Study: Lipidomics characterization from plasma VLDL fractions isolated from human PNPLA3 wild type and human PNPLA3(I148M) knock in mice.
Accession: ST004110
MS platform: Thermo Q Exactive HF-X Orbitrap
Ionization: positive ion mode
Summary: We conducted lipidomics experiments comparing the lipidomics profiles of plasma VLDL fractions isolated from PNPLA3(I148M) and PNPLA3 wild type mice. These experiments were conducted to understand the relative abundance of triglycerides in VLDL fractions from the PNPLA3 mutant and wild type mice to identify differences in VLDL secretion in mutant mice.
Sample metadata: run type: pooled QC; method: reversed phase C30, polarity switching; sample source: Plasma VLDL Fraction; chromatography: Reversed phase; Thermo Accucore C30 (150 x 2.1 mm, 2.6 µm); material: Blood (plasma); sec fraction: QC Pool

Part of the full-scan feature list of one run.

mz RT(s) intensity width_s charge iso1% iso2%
497.4397 1488 2.2e5 173 - - -
438.4663 1488 2.1e5 174 - - -
733.6629 1489 2.7e5 17 - - -
760.6902 1490 4.0e5 138 1 52 -
816.7178 1490 3.3e5 185 - - -
1267.1349 1490 1.9e5 39 - - -
593.4921 1490 2.6e5 161 - - -
1147.2010 1493 1.9e5 74 - - -
581.4557 1494 2.0e5 17 - - -
817.7207 1495 1.9e5 151 - - -
811.7024 1496 3.8e5 161 1 59 23
596.5102 1496 3.4e5 144 - - -
537.4305 1496 3.1e5 175 - - -
767.6763 1497 9.2e5 188 - - -
607.5454 1497 3.5e5 255 - - -
621.5991 1497 3.0e5 147 - - -
686.6536 1497 1.9e5 14 - - -
255.0661 1497 2.3e5 7 - - -
517.2556 1499 2.6e5 104 - - -
746.6622 1500 4.0e5 8 - - -
1005.8554 1500 3.0e5 15 1 57 -
523.4520 1501 4.2e5 224 - - -
533.3401 1501 2.2e5 6 2 59 -
343.1722 1501 4.9e5 8 - - -
246.1010 1501 3.7e5 8 - - -
643.4055 1501 2.9e5 7 - - -
577.3663 1501 2.6e5 7 - - -
250.1774 1501 2.4e5 12 - - -
555.3531 1501 2.4e5 6 - - -
511.3268 1501 2.3e5 7 2 50 -
443.1823 1501 2.3e5 9 - - -
216.9224 1501 2.2e5 8 - - -
477.4623 1501 1.9e5 3 - - -
707.6048 1502 6.1e5 9 1 44 -
599.3793 1502 2.7e5 7 2 62 -
621.3925 1502 2.7e5 7 2 59 -
220.9343 1502 2.6e5 5 - - -
665.4187 1502 2.2e5 7 2 73 -
362.9257 1502 6.2e5 4 - - -
213.1094 1502 4.6e5 8 - - -
